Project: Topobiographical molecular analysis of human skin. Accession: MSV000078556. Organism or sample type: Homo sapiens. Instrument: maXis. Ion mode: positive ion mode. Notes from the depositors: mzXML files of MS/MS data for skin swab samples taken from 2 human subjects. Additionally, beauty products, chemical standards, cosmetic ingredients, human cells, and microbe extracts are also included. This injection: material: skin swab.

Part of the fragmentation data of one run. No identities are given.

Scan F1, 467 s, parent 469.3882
Ion m/z    abundance
133.1082   11
221.1749   5
340.2683   11
348.7816   8
351.2612   16
452.4101   7
452.9114   6
460.9276   100
461.4289   57
461.9286   18
462.4307   6
463.4046   88
463.9083   30
464.4085   9

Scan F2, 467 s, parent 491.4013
Ion m/z    abundance
133.1078   22
177.1433   10
273.7209   11
362.2881   9
362.7867   10
370.7962   11
373.2792   17
474.4212   13
482.9454   100
483.4477   45
483.9463   27
485.4224   39
485.9250   24
486.4330   10

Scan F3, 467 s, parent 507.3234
Ion m/z    abundance
107.1018   7
167.1008   7
173.1641   8
227.1753   8
245.1541   7
279.0916   8
289.2207   7
296.3064   7
367.2851   8
427.4117   100
428.4166   48
429.4195   12
475.8901   7
485.8990   7

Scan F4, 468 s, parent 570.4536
Ion m/z    abundance
133.1097   50
165.1915   19
177.1446   39
436.8491   34
485.3381   23
552.5428   18
553.4789   19
562.0089   87
562.5078   100
563.0081   57
564.4773   53
564.9905   33
568.5413   25
568.5757   70

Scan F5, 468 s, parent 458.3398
Ion m/z    abundance
120.0814   3
133.0867   9
141.1637   2
151.0969   29
152.0979   4
177.1126   2
199.1229   3
221.1404   2
313.2715   2
361.3319   100
362.3345   24
363.3359   4
378.3577   5
379.3667   4

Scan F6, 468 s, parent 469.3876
Ion m/z    abundance
97.0984    6
133.0873   9
313.3080   6
340.2047   13
340.7111   8
348.7201   5
460.8466   100
461.3484   33
461.8541   5
462.3409   6
463.3274   38
463.8240   18
464.3254   8
467.3792   6

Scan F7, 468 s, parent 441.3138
Ion m/z    abundance
124.9941   8
127.1511   8
133.0851   27
134.0908   7
144.0787   8
151.0961   80
152.1012   7
177.1120   12
221.1362   10
299.2896   10
318.2013   7
361.3305   100
362.3354   20
363.3364   7

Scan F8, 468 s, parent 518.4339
Ion m/z    abundance
133.0867   12
177.0916   21
227.1287   88
228.1306   12
243.1190   34
245.1384   71
283.1926   21
313.2719   100
314.2788   20
479.2394   14
481.3546   32
482.3517   20
483.3667   66
484.3740   27

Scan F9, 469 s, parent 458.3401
Ion m/z    abundance
133.0861   5
151.0964   22
152.0995   4
361.3314   100
362.3348   31
363.3354   3
378.3600   3

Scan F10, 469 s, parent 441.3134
Ion m/z    abundance
117.0894   5
124.0837   5
133.0852   30
151.0961   100
152.0998   6
166.0918   7
177.1115   8
188.1019   14
222.1450   7
318.2019   8
361.3311   85
362.3330   22
437.2317   6
439.3478   8

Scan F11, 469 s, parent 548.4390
Ion m/z    abundance
133.0855   41
221.1353   15
417.2418   13
417.3366   19
466.4145   18
471.3671   35
531.4202   16
539.8958   87
540.3962   100
540.8999   50
542.3721   47
542.8751   19
543.3734   15
546.3906   17

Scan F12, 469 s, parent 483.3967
Ion m/z    abundance
125.0967   36
171.0992   37
189.1115   69
195.1213   87
227.1268   100
228.1350   51
239.1477   50
239.2411   47
240.2406   37
383.3127   89
384.3127   41
436.3695   46
463.2652   54
464.2683   51

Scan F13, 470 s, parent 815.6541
Ion m/z    abundance
133.0875   89
177.1137   100
178.1151   35
205.1454   51
221.1371   53
265.1653   74
266.1668   35
270.2857   37
309.1884   51
313.3095   82
353.2221   36
357.3348   85
441.2724   67
485.2542   51

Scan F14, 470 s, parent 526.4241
Ion m/z    abundance
177.1125   7
392.7549   6
393.2513   7
507.4242   8
509.3751   7
517.8818   100
518.3837   50
518.8839   15
519.3878   8
520.3610   33
520.8605   16
523.3599   79
524.3641   42
524.4456   18

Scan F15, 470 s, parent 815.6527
Ion m/z    abundance
133.0871   100
161.1218   23
177.1093   75
221.1410   29
265.1623   27
269.2826   38
309.1934   20
313.3107   63
314.3110   21
357.3326   41
358.3403   21
441.2660   37
468.0552   20
591.3629   23

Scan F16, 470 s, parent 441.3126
Ion m/z    abundance
127.1542   9
133.0871   45
144.0752   8
151.0965   91
155.0982   7
211.2402   8
213.1322   8
237.1652   8
299.2977   14
360.2826   10
361.3310   100
362.3337   40
363.3358   12
401.2758   8

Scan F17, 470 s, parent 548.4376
Ion m/z    abundance
102.0679   23
133.0851   27
221.1356   22
414.7628   36
415.2641   28
417.2455   34
466.4101   41
471.3677   100
531.4186   23
539.8956   79
540.3975   82
540.8984   58
542.3677   30
546.4392   30

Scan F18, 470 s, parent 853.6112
Ion m/z    abundance
115.0823   47
139.1144   57
169.1315   41
236.1010   40
268.2629   40
294.1646   43
447.3004   45
485.2512   49
497.2098   100
499.2344   40
515.2097   85
851.4999   66
851.5881   41
851.9409   49

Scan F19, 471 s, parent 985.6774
Ion m/z    abundance
297.1729   2
361.3324   3
383.3150   8
384.3170   4
385.3184   2
463.2643   5
464.2736   3
465.2685   3
485.2514   100
486.2551   28
487.2556   10
488.2519   2
523.3649   2
527.4056   2

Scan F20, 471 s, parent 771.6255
Ion m/z    abundance
117.0900   25
133.0855   100
161.1181   20
177.1116   96
178.1155   17
221.1357   40
265.1652   33
309.1909   33
313.3110   55
314.3121   37
353.2189   29
357.3363   59
397.2444   27
547.3285   17

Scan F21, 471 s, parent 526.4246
Ion m/z    abundance
95.0871    17
133.0861   18
221.1355   18
227.1278   17
339.2894   26
384.2385   15
517.8837   100
518.3841   48
518.8889   42
520.3627   44
520.8580   16
523.3597   36
524.3627   22
524.4355   17

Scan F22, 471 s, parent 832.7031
Ion m/z    abundance
117.0880   37
133.0850   37
173.1524   23
177.1138   26
214.1405   28
221.1371   22
269.2830   28
313.3089   23
357.3333   21
360.1881   21
361.3224   23
463.2663   23
815.6107   100
816.5983   22

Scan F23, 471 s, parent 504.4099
Ion m/z    abundance
97.1010    5
133.0844   5
177.1106   14
265.1616   4
362.2183   5
370.7357   11
383.3544   4
427.3386   10
495.8686   100
496.3711   56
496.8710   20
497.3717   5
498.3459   30
498.8470   27

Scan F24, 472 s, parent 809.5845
Ion m/z    abundance
105.0337   39
110.0663   39
121.1009   41
180.0692   39
201.1301   41
233.2258   48
262.2048   44
309.2719   41
374.2650   50
405.2751   46
527.3201   54
796.6162   46
807.5202   48
807.5755   100

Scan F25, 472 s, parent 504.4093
Ion m/z    abundance
97.0984    8
133.0853   14
362.7206   7
370.7342   13
373.2129   9
405.3632   7
427.3401   18
495.8687   100
496.3712   69
496.8747   19
497.3765   9
498.3462   38
498.8499   33
499.3481   12

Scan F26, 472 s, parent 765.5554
Ion m/z    abundance
133.0912   47
166.0968   47
233.1803   42
251.1685   42
254.1454   43
283.2603   43
323.2404   42
361.3323   60
365.1317   53
443.2686   42
503.0619   45
721.4618   43
762.4905   42
763.5042   100

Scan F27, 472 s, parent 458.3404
Ion m/z    abundance
97.1003    3
133.0859   8
151.0958   21
153.1048   4
175.1411   5
255.2654   4
299.2968   6
361.3305   100
362.3331   27
363.3397   7
378.3537   6
379.3610   4
455.3745   5
456.3750   6

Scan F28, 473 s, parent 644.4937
Ion m/z    abundance
109.0986   10
185.1360   16
203.1228   10
227.1295   21
311.2945   100
312.2968   20
373.1774   12
377.2147   10
470.3485   10
483.3680   26
635.9448   20
641.4384   10
641.5119   10
642.4453   19

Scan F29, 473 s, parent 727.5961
Ion m/z    abundance
117.0932   25
133.0857   100
177.1117   94
178.1155   26
221.1387   47
265.1616   40
269.2813   21
283.1764   20
309.1901   33
313.3098   80
327.2010   25
357.3369   18
503.3055   47
724.4943   18

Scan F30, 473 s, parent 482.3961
Ion m/z    abundance
133.0849   28
134.0907   15
135.0420   16
340.2098   17
351.1558   14
351.2016   16
383.3134   31
405.3566   20
463.2705   27
473.8563   100
474.3552   72
474.8580   39
476.3373   79
476.8349   29
